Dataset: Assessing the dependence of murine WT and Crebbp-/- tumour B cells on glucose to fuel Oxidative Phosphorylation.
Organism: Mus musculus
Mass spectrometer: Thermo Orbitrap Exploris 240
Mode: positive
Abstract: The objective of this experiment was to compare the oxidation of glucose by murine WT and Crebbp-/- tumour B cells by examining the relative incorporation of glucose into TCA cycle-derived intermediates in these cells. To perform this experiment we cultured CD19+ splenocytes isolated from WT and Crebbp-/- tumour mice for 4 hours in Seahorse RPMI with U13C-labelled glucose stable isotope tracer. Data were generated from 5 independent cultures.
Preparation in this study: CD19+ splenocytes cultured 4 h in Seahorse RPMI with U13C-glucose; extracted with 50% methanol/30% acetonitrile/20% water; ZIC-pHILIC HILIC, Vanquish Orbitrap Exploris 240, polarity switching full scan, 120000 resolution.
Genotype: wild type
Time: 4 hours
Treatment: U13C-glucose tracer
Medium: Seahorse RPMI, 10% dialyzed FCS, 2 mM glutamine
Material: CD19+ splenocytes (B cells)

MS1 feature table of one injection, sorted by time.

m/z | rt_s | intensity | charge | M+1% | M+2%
432.888 | 842 | 4.3e4 | - | - | -
250.994 | 843 | 5.5e4 | - | - | -
375.938 | 843 | 5.3e4 | - | - | -
335.158 | 844 | 6.0e4 | - | - | -
198.001 | 846 | 9.5e4 | - | - | -
274.994 | 846 | 7.5e4 | - | - | -
621.319 | 846 | 4.1e4 | - | - | -
710.364 | 848 | 4.8e4 | - | - | -
212.089 | 850 | 2.8e5 | - | - | -
194.085 | 852 | 8.2e5 | - | - | -
198.124 | 852 | 8.7e4 | - | - | -
214.102 | 852 | 6.9e4 | - | - | -
174.001 | 853 | 5.6e4 | - | - | -
351.938 | 854 | 1.1e5 | - | - | -
502.728 | 854 | 6.8e4 | - | - | -
252.049 | 856 | 5.2e4 | - | - | -
215.094 | 857 | 1.3e5 | - | - | -
128.082 | 857 | 1.2e5 | - | - | -
461.139 | 857 | 7.8e4 | - | - | -
447.161 | 857 | 5.8e4 | - | - | -
179.990 | 857 | 4.0e4 | - | - | -
194.085 | 858 | 8.3e5 | - | - | -
290.123 | 858 | 1.1e5 | - | - | -
828.257 | 858 | 3.9e4 | - | - | -
212.089 | 860 | 2.7e5 | - | - | -
194.085 | 861 | 8.6e5 | - | - | -
297.960 | 861 | 7.7e4 | - | - | -
421.174 | 861 | 6.2e4 | - | - | -
378.901 | 862 | 5.0e4 | - | - | -
155.990 | 863 | 4.0e4 | - | - | -
197.017 | 864 | 1.0e5 | - | - | -
274.944 | 864 | 5.4e4 | - | - | -
250.051 | 865 | 7.3e5 | - | - | -
512.235 | 865 | 5.0e4 | - | - | -
339.621 | 866 | 1.1e5 | - | - | -
406.202 | 866 | 1.0e5 | - | - | -
397.686 | 867 | 6.7e4 | - | - | -
143.040 | 867 | 5.7e4 | - | - | -
406.189 | 870 | 5.5e5 | - | - | -
446.169 | 870 | 1.0e5 | - | - | -
256.166 | 870 | 4.7e4 | - | - | -
252.049 | 870 | 4.7e4 | - | - | -
212.089 | 871 | 2.7e5 | - | - | -
122.006 | 874 | 5.2e4 | - | - | -
445.165 | 875 | 6.9e5 | - | - | -
273.960 | 875 | 1.1e5 | - | - | -
119.040 | 875 | 6.8e4 | - | - | -
242.907 | 875 | 4.3e4 | - | - | -
252.049 | 876 | 5.3e4 | - | - | -
397.184 | 877 | 1.8e5 | - | - | -
600.284 | 877 | 1.1e5 | - | - | -
656.253 | 877 | 7.9e4 | - | - | -
216.066 | 877 | 7.3e4 | - | - | -
376.893 | 877 | 4.5e4 | - | - | -
374.904 | 880 | 1.1e5 | - | - | -
96.957 | 880 | 9.5e4 | - | - | -
212.052 | 880 | 4.4e4 | - | - | -
252.049 | 880 | 4.4e4 | - | - | -
95.061 | 880 | 7.9e5 | - | - | -
406.691 | 880 | 1.8e5 | - | - | -
100.077 | 880 | 1.4e5 | - | - | -
296.926 | 880 | 1.3e5 | - | - | -
376.018 | 880 | 6.6e4 | - | - | -
212.109 | 880 | 5.4e4 | - | - | -
219.983 | 880 | 5.3e4 | - | - | -
405.200 | 881 | 4.1e5 | - | - | -
356.006 | 881 | 6.6e4 | - | - | -
100.074 | 881 | 6.5e4 | - | - | -
120.972 | 881 | 4.1e4 | - | - | -
162.929 | 883 | 1.6e5 | - | - | -
128.954 | 884 | 6.7e5 | - | - | -
212.102 | 884 | 2.6e5 | - | - | -
212.090 | 884 | 2.2e5 | - | - | -
256.059 | 885 | 1.4e5 | - | - | -
215.094 | 885 | 1.1e5 | - | - | -
238.898 | 885 | 5.0e4 | - | - | -
136.950 | 885 | 4.7e4 | - | - | -
407.192 | 886 | 4.4e4 | - | - | -
212.110 | 886 | 4.2e4 | - | - | -
422.864 | 886 | 4.0e4 | - | - | -
186.944 | 887 | 1.1e5 | - | - | -
362.898 | 887 | 8.1e4 | - | - | -
340.041 | 888 | 6.4e4 | - | - | -
260.880 | 890 | 5.3e4 | - | - | -
218.949 | 891 | 1.1e5 | - | - | -
184.920 | 891 | 4.2e4 | - | - | -
202.922 | 893 | 2.6e5 | - | - | -
250.892 | 893 | 7.4e4 | - | - | -
263.146 | 893 | 5.2e4 | - | - | -
168.946 | 894 | 7.5e5 | - | - | -
164.930 | 894 | 2.6e5 | - | - | -
186.912 | 894 | 2.4e5 | - | - | -
296.052 | 894 | 2.0e5 | - | - | -
362.023 | 894 | 1.6e5 | - | - | -
226.937 | 894 | 9.8e4 | - | - | -
204.923 | 894 | 5.0e4 | - | - | -
226.904 | 895 | 2.5e5 | - | - | -
268.893 | 895 | 2.2e5 | - | - | -
308.886 | 895 | 1.5e5 | - | - | -
180.964 | 895 | 1.4e5 | - | - | -
402.016 | 895 | 8.7e4 | - | - | -
206.943 | 895 | 7.2e4 | - | - | -
358.880 | 895 | 7.0e4 | - | - | -
332.869 | 895 | 6.2e4 | - | - | -
284.921 | 895 | 5.2e4 | - | - | -
480.822 | 895 | 5.1e4 | - | - | -
356.856 | 895 | 4.6e4 | - | - | -
376.859 | 895 | 4.3e4 | - | - | -
306.903 | 895 | 4.1e4 | - | - | -
100.079 | 895 | 3.9e4 | - | - | -
266.897 | 896 | 1.7e5 | - | - | -
484.896 | 896 | 1.5e5 | - | - | -
374.858 | 896 | 1.3e5 | - | - | -
292.908 | 896 | 1.1e5 | - | - | -
398.873 | 896 | 5.5e4 | - | - | -
464.845 | 896 | 5.2e4 | - | - | -
467.988 | 896 | 4.5e4 | - | - | -
522.842 | 896 | 4.1e4 | - | - | -
212.099 | 897 | 5.3e5 | - | - | -
378.880 | 897 | 1.1e5 | - | - | -
460.841 | 897 | 8.0e4 | - | - | -
286.928 | 897 | 7.6e4 | - | - | -
414.850 | 897 | 6.4e4 | - | - | -
290.884 | 897 | 6.4e4 | - | - | -
546.793 | 897 | 6.2e4 | - | - | -
438.859 | 897 | 5.2e4 | - | - | -
194.085 | 898 | 4.9e5 | - | - | -
312.908 | 898 | 8.4e4 | - | - | -
440.829 | 898 | 5.0e4 | - | - | -
484.844 | 898 | 4.6e4 | - | - | -
444.851 | 899 | 7.0e4 | - | - | -
582.273 | 900 | 9.0e4 | 1 | 27 | -
212.102 | 903 | 1.2e5 | - | - | -
686.332 | 903 | 4.1e4 | - | - | -
169.949 | 903 | 5.7e4 | - | - | -
100.078 | 903 | 5.6e4 | - | - | -
250.178 | 905 | 6.7e4 | - | - | -
781.305 | 905 | 5.6e4 | - | - | -
173.078 | 907 | 5.6e4 | - | - | -
128.950 | 908 | 4.5e5 | - | - | -
215.158 | 908 | 5.2e4 | - | - | -
581.838 | 909 | 2.0e5 | - | - | -
885.297 | 909 | 1.2e5 | 2 | 164 | -
843.806 | 909 | 1.1e5 | - | - | -
863.816 | 909 | 7.7e4 | - | - | -
234.967 | 909 | 6.5e4 | - | - | -
274.900 | 910 | 2.4e5 | - | - | -
168.941 | 910 | 2.0e5 | - | - | -
340.868 | 910 | 1.2e5 | - | - | -
748.332 | 910 | 1.1e5 | - | - | -
656.803 | 910 | 1.1e5 | - | - | -
464.857 | 910 | 9.5e4 | - | - | -
790.323 | 910 | 9.1e4 | 2 | 62 | -
548.851 | 910 | 6.6e4 | - | - | -
655.332 | 910 | 6.5e4 | - | - | -
780.833 | 910 | 6.3e4 | - | - | -
442.875 | 910 | 6.2e4 | - | - | -
700.798 | 910 | 5.9e4 | - | - | -
234.867 | 910 | 5.5e4 | - | - | -
168.937 | 910 | 4.8e4 | - | - | -
314.903 | 911 | 6.1e5 | - | - | -
811.804 | 911 | 6.1e5 | 1 | 20 | -
696.821 | 911 | 4.3e5 | 1 | 13 | -
234.925 | 911 | 4.1e5 | - | - | -
780.804 | 911 | 3.2e5 | 1 | 18 | -
895.786 | 911 | 2.2e5 | - | - | -
274.919 | 911 | 2.1e5 | - | - | -
802.786 | 911 | 1.4e5 | - | - | -
875.777 | 911 | 1.3e5 | - | - | -
340.895 | 911 | 1.2e5 | - | - | -
854.296 | 911 | 1.2e5 | 2 | 59 | -
823.296 | 911 | 1.1e5 | - | - | -
274.923 | 911 | 1.0e5 | - | - | -
855.767 | 911 | 1.0e5 | - | - | -
711.757 | 911 | 9.9e4 | - | - | -
729.793 | 911 | 8.9e4 | - | - | -
209.973 | 911 | 8.8e4 | - | - | -
771.785 | 911 | 8.2e4 | - | - | -
250.949 | 911 | 7.1e4 | - | - | -
602.349 | 911 | 6.9e4 | - | - | -
561.829 | 911 | 6.7e4 | - | - | -
813.776 | 911 | 6.5e4 | - | - | -
85.221 | 911 | 6.3e4 | - | - | -
866.733 | 911 | 4.4e4 | - | - | -
274.848 | 911 | 4.1e4 | - | - | -
758.821 | 912 | 6.7e5 | 1 | 14 | -
727.821 | 912 | 6.1e5 | 1 | 15 | -
674.839 | 912 | 6.1e5 | 1 | 14 | -
592.805 | 912 | 5.1e5 | - | - | -
643.839 | 912 | 4.0e5 | - | - | -
831.813 | 912 | 3.2e5 | - | - | -
663.848 | 912 | 3.1e5 | - | - | -
804.758 | 912 | 2.2e5 | - | - | -
801.314 | 912 | 1.9e5 | 2 | 152 | -
354.896 | 912 | 1.8e5 | - | - | -
166.975 | 912 | 1.8e5 | - | - | -
718.803 | 912 | 1.3e5 | - | - | -
252.025 | 912 | 1.3e5 | - | - | -
72.759 | 912 | 1.1e5 | - | - | -
102.974 | 912 | 1.0e5 | - | - | -
